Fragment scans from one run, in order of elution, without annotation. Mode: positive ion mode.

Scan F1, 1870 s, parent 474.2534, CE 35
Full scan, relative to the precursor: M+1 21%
-----
135.032  999
297.091  244
456.354  221
296.367  194
342.162  170
455.707  142
312.361  131
178.123  119
429.365  116
437.870  114
295.199  110
327.309  80
465.553  78
436.957  72
377.277  67
338.960  65
318.259  64
428.728  62
-----

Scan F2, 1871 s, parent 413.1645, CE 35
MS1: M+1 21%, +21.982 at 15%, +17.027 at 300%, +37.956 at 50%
-----
395.204  999
280.987  359
251.130  199
331.099  178
338.805  171
403.961  168
394.112  160
367.120  143
404.778  143
396.233  131
325.304  129
336.289  100
255.294  99
250.275  94
376.117  90
368.052  89
353.219  87
340.036  83
-----

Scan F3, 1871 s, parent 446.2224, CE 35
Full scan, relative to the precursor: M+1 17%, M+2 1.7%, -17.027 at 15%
-----
134.997  999
266.812  189
428.840  144
295.778  96
136.074  88
297.820  66
285.160  48
429.844  40
-----

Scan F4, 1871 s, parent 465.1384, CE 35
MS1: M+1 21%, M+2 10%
-----
303.110  999
447.195  647
285.100  271
455.669  268
419.182  125
421.290  111
445.862  109
448.305  104
258.795  104
413.470  88
453.675  87
152.973  84
401.227  75
177.050  73
429.351  69
414.991  67
269.339  65
341.937  63
-----

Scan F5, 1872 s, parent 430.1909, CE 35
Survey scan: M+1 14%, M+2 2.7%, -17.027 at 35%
-----
338.803  999
320.792  771
412.703  89
162.961  83
236.748  53
303.052  41
-----

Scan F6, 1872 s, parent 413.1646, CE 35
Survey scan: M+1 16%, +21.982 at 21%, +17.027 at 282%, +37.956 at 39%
-----
395.291  999
394.441  732
403.839  534
396.211  473
280.725  410
251.193  362
367.007  290
325.098  236
368.427  224
384.940  207
250.052  169
327.084  163
320.825  122
347.232  113
342.319  110
369.285  108
209.133  102
340.080  98
-----

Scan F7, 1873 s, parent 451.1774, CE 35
-----
319.180  999
320.188  91
317.206  79
-----

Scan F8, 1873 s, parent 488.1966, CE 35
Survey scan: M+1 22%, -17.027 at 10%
-----
410.896  999
392.873  599
303.268  401
374.801  197
231.012  132
410.268  129
470.198  111
248.915  90
401.129  63
213.005  45
-----

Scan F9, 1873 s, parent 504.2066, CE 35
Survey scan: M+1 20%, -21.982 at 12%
-----
486.268  999
468.247  130
169.992  125
152.027  83
450.293  40
-----

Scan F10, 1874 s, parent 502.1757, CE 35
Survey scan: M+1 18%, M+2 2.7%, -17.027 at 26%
-----
424.877  999
407.064  560
389.034  297
231.115  212
291.020  198
248.962  165
424.262  126
302.999  117
320.801  90
406.254  80
272.978  63
248.226  51
260.999  46
484.295  45
326.199  41
-----

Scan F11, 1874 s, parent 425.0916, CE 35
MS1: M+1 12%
-----
262.119  999
406.980  615
389.114  231
406.145  206
303.066  129
248.858  128
263.159  116
231.170  98
379.031  86
381.331  80
397.051  45
302.360  42
358.697  41
261.095  41
342.103  41
-----

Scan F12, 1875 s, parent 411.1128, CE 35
-----
212.998  999
393.168  733
392.442  681
375.032  478
376.140  307
122.977  300
231.026  274
167.001  248
214.103  244
367.210  225
277.007  168
346.829  149
248.224  149
277.951  147
249.137  141
294.961  139
351.066  131
350.277  123
-----

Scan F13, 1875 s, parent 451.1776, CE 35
-----
319.164  999
320.320  74
288.135  74
317.200  66
275.057  40
-----

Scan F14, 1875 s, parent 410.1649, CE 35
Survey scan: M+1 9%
-----
213.122  999
123.053  456
374.735  245
392.285  224
375.410  166
295.133  140
195.032  101
259.065  98
391.290  94
400.744  84
167.142  72
230.978  67
185.067  65
364.283  61
278.163  56
276.992  53
249.224  48
-----

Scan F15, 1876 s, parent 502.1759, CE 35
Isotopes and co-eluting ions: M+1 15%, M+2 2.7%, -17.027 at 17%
-----
424.827  999
406.850  715
388.979  325
230.913  246
290.993  184
248.913  153
303.003  140
273.099  52
320.893  49
484.254  44
260.875  43
-----

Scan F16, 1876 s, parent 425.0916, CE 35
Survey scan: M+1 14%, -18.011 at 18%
-----
262.098  999
407.077  898
389.050  490
406.382  425
302.951  213
230.979  212
248.859  179
263.131  163
244.944  127
370.879  120
379.012  105
415.714  84
381.255  74
388.435  74
261.151  65
361.123  59
365.180  51
378.333  46
-----

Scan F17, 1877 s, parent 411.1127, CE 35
-----
393.065  999
213.044  724
392.297  480
375.208  343
214.048  325
351.161  320
167.050  282
185.004  269
231.088  269
376.242  259
122.977  247
402.296  235
390.000  192
123.914  191
401.394  161
249.118  153
393.769  148
365.213  138
-----

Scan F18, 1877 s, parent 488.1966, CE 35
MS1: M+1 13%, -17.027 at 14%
-----
411.009  999
303.200  879
392.871  776
410.343  303
374.956  288
470.203  230
248.814  161
230.958  127
356.360  78
401.237  72
469.417  64
374.235  62
442.344  51
326.379  47
471.184  42
-----

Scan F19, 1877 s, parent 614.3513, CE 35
-----
596.300  999
548.286  317
588.008  313
577.441  293
482.040  287
525.457  287
595.518  277
516.716  245
468.960  227
559.384  208
498.496  194
554.364  187
422.193  185
473.810  175
533.031  173
507.614  140
406.127  140
274.214  128
-----

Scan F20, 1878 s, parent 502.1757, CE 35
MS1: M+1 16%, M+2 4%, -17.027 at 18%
-----
424.770  999
407.023  513
389.019  285
230.939  259
248.963  177
291.073  162
406.343  162
302.919  130
260.801  49
484.431  45
273.031  40
-----

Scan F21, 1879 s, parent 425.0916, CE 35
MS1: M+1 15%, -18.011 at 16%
-----
407.007  999
262.096  582
406.185  328
379.091  193
389.261  187
249.092  186
231.076  186
302.933  108
381.337  79
380.022  72
263.188  70
372.336  57
356.223  54
291.241  50
209.196  48
378.162  47
363.276  44
203.062  41
-----

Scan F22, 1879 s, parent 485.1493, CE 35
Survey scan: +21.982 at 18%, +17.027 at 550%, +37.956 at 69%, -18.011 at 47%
-----
309.180  999
281.187  394
447.777  383
280.186  329
441.212  297
202.970  226
467.330  198
365.230  179
305.150  169
466.284  139
379.163  113
263.150  93
453.656  90
397.243  84
369.269  83
347.181  82
449.400  66
203.775  65
-----

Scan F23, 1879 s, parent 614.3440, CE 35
-----
596.298  999
604.792  322
578.328  244
473.392  223
288.276  220
398.305  187
559.250  184
561.180  182
595.295  158
452.371  154
425.106  153
524.460  141
570.306  131
606.198  118
370.213  116
476.302  114
227.262  110
376.988  99
-----

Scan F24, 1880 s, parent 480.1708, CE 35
-----
462.348  999
444.997  461
444.240  294
471.467  170
461.554  153
319.196  144
348.145  119
318.377  114
417.998  78
351.303  62
434.199  62
457.351  60
416.394  55
436.412  52
439.334  52
377.958  52
360.158  48
463.363  48
-----

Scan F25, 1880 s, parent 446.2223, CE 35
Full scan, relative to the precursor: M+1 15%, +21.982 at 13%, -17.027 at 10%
-----
135.076  999
296.859  324
428.286  186
296.124  176
266.858  121
314.250  78
326.990  78
387.091  75
386.329  55
266.174  54
299.201  51
239.041  48
295.099  48
427.381  46
415.874  45
284.222  42
-----

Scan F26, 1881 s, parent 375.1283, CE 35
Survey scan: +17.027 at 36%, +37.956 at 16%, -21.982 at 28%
-----
357.172  999
331.211  696
329.228  534
356.330  381
244.106  367
315.358  241
310.747  214
366.324  210
271.134  196
311.945  184
227.125  124
245.203  115
289.145  108
285.229  97
327.019  94
307.911  90
327.881  89
213.151  80
-----

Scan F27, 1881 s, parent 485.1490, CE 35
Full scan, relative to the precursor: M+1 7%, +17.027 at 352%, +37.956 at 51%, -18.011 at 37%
-----
309.199  999
281.184  676
467.326  461
280.274  380
365.189  348
441.404  346
263.022  326
379.060  234
466.133  225
305.088  213
282.112  209
347.210  169
203.134  166
369.237  151
351.204  144
387.394  131
447.473  112
341.405  106
-----

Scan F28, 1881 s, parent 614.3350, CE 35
-----
596.050  999
597.520  862
428.432  608
577.453  599
526.413  540
438.059  484
469.185  478
589.751  468
588.682  406
444.757  396
532.416  377
446.117  374
493.558  365
452.242  345
434.010  329
554.475  308
530.537  296
497.388  258
-----

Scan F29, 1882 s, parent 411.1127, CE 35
-----
213.012  999
392.336  876
393.188  802
375.006  753
185.000  539
249.134  473
167.030  453
214.178  366
122.973  358
365.176  339
364.144  255
202.835  198
401.767  197
194.971  197
231.043  192
295.113  147
320.149  138
293.361  138
-----

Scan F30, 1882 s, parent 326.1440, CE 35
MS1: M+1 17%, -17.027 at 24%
-----
248.886  999
269.201  464
308.781  454
268.165  121
308.134  108
270.287  50
230.936  47
-----

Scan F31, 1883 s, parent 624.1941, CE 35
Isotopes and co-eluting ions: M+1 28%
-----
462.098  999
300.060  935
211.050  95
606.264  91
604.911  51
-----

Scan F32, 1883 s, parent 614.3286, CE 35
-----
596.318  999
577.471  787
459.418  594
604.093  558
545.565  500
541.810  493
595.459  433
502.321  428
522.905  401
578.144  394
452.108  384
568.380  373
512.231  364
356.048  348
494.928  324
558.075  306
383.724  299
528.356  295
-----

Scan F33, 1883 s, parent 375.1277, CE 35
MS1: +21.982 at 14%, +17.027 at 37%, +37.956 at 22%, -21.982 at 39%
-----
331.204  999
356.665  594
329.115  299
244.098  262
285.113  247
315.162  244
365.767  181
313.251  166
227.175  105
302.046  93
358.264  82
339.259  67
289.197  67
286.359  63
144.062  57
268.159  56
274.274  55
334.991  54
-----

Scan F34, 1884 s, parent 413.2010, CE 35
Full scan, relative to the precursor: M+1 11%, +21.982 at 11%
-----
281.193  999
395.186  619
403.955  538
402.220  235
233.148  234
250.315  206
251.168  193
394.301  174
325.181  112
369.001  101
298.285  98
289.303  94
366.232  90
382.412  70
228.995  60
337.856  59
203.035  59
292.998  56
-----

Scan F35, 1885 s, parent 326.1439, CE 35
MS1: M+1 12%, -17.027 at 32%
-----
248.901  999
308.689  553
269.168  307
-----

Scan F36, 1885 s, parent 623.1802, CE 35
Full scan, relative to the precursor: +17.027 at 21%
-----
605.316  999
604.334  472
393.162  399
428.896  298
490.268  286
472.210  277
411.095  272
437.306  221
577.457  213
533.336  201
315.060  190
521.808  183
461.248  168
216.984  166
614.218  156
384.411  154
374.350  153
508.560  147
-----

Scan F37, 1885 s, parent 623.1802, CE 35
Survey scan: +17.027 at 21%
-----
462.149  999
300.091  970
211.131  95
606.279  76
605.383  63
-----

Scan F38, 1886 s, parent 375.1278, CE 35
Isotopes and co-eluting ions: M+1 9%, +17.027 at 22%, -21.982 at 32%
-----
331.272  999
357.293  498
213.154  238
315.263  189
329.172  183
313.264  121
244.135  119
339.298  113
226.999  104
311.027  87
359.953  71
212.074  55
147.116  44
288.959  44
179.033  43
-----

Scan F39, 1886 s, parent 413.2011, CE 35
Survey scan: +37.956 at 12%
-----
281.039  999
395.329  301
404.451  260
366.973  123
251.184  119
298.195  103
336.250  72
217.263  70
301.291  68
299.966  61
371.997  50
396.127  47
233.029  47
272.173  42
214.054  42
-----

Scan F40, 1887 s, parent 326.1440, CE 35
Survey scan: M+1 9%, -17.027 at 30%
-----
248.894  999
308.733  537
269.204  316
268.172  69
-----

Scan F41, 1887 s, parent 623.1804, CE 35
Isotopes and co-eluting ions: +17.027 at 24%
-----
605.321  999
429.038  903
604.328  895
613.843  675
586.813  625
536.953  540
556.207  513
461.438  510
411.141  425
406.962  383
504.559  353
579.473  334
366.188  324
547.428  308
526.467  301
562.321  301
587.784  300
476.445  297
-----

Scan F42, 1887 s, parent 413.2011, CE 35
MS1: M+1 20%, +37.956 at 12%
-----
281.033  999
395.200  516
403.806  215
251.130  157
249.811  95
367.046  94
383.319  75
404.807  66
199.119  61
396.191  59
394.235  58
187.126  56
376.964  51
-----

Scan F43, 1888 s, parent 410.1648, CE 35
-----
212.932  999
375.127  483
122.971  445
392.293  245
280.125  176
364.108  152
294.945  135
185.077  123
374.335  115
281.237  106
279.077  92
195.088  81
259.171  81
391.353  81
202.961  78
230.995  66
277.007  63
366.230  61
-----

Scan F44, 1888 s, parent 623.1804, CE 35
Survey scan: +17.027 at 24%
-----
462.108  999
300.065  981
606.141  108
211.093  65
605.214  47
-----

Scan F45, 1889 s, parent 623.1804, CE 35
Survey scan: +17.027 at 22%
-----
604.214  999
605.007  668
588.719  582
525.614  552
605.941  465
587.289  439
490.440  435
569.547  433
425.085  397
406.994  394
573.355  375
249.003  369
429.133  361
552.766  349
332.263  321
577.417  310
600.981  287
410.895  267
-----

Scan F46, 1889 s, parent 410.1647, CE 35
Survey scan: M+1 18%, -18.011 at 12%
-----
213.039  999
123.030  476
375.159  414
280.132  269
392.251  267
281.138  201
295.010  176
259.033  143
374.332  132
364.111  103
195.068  100
185.123  97
279.063  84
391.231  84
231.134  80
357.023  72
167.060  58
203.103  57
-----

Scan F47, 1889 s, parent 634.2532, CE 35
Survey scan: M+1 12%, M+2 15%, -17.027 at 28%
-----
587.753  999
245.260  54
-----

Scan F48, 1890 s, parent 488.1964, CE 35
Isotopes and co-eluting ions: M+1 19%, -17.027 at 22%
-----
410.902  999
303.222  678
393.102  470
374.923  219
470.355  183
392.406  158
248.770  117
308.313  111
410.185  110
359.313  59
401.088  58
340.884  49
469.200  46
-----

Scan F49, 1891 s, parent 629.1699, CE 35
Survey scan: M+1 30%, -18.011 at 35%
-----
611.266  999
593.371  593
483.223  485
610.523  219
280.130  204
592.660  195
575.046  105
390.342  94
491.382  56
303.825  56
473.226  55
530.285  53
495.356  51
549.919  49
537.534  48
499.318  41
-----

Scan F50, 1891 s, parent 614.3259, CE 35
-----
596.459  999
577.583  928
597.963  699
576.240  655
560.182  639
446.256  540
578.361  411
546.483  400
591.555  398
604.618  335
450.455  321
550.775  284
483.817  275
469.287  257
532.785  239
527.357  225
475.217  221
312.129  219
-----

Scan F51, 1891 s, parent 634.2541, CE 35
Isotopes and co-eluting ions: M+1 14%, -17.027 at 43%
-----
587.777  999
616.097  61
245.224  48
-----

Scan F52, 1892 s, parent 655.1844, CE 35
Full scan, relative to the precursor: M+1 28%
-----
637.170  999
635.893  409
612.562  407
631.311  289
492.195  244
550.185  221
456.168  200
648.784  195
347.086  193
494.346  167
231.264  158
647.602  155
474.202  153
638.321  147
403.447  143
623.454  143
493.192  138
444.309  132
-----

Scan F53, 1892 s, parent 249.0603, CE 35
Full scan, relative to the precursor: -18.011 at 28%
-----
230.973  999
172.946  809
144.986  386
126.968  214
193.082  185
115.125  178
175.003  142
239.729  94
213.206  92
117.098  92
100.950  76
221.042  71
203.122  59
231.977  51
207.974  46
162.983  43
207.127  42
-----

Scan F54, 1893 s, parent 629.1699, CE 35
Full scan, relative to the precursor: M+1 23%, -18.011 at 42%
-----
611.353  999
593.233  703
483.087  327
610.587  140
575.379  103
280.089  98
473.402  94
491.262  75
525.420  59
538.710  53
465.167  42
509.181  40
-----

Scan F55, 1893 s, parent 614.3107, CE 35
-----
596.253  999
452.370  269
476.450  175
553.419  163
592.888  161
445.222  149
541.080  149
556.389  147
599.252  134
437.455  125
481.519  116
402.137  111
315.165  106
406.328  106
290.063  104
475.826  100
450.384  99
482.257  94
-----

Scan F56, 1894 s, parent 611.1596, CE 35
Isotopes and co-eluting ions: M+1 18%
-----
593.177  999
575.146  329
473.139  324
545.215  182
527.240  129
491.252  118
557.264  90
515.280  70
539.230  61
497.199  55
-----

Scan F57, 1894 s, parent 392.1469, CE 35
-----
245.101  999
263.022  165
374.204  48
317.151  45
148.978  40
-----

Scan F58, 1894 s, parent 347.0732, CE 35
-----
329.208  999
288.193  194
328.111  123
185.171  79
287.158  77
300.255  55
338.186  51
-----

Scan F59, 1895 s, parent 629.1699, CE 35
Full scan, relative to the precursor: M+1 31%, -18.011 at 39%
-----
611.205  999
593.323  845
483.300  583
610.230  198
280.121  166
491.217  146
575.058  127
509.117  55
405.274  51
562.236  50
322.181  50
473.345  47
465.076  45
618.163  44
620.183  41
-----

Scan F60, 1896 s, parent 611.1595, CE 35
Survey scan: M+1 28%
-----
593.200  999
473.292  340
575.185  321
545.149  157
491.179  124
527.154  104
557.229  82
539.243  75
497.356  70
515.133  40
-----

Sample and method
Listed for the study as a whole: Petroselinum crispum, blank sample
MS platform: LTQ-FT (Thermo Fisher Scientific)
Run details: organism: Petroselinum crispum; tissue: shoot; cultivar: Paramount
Title: LC-MS analysis of parsley
Accession: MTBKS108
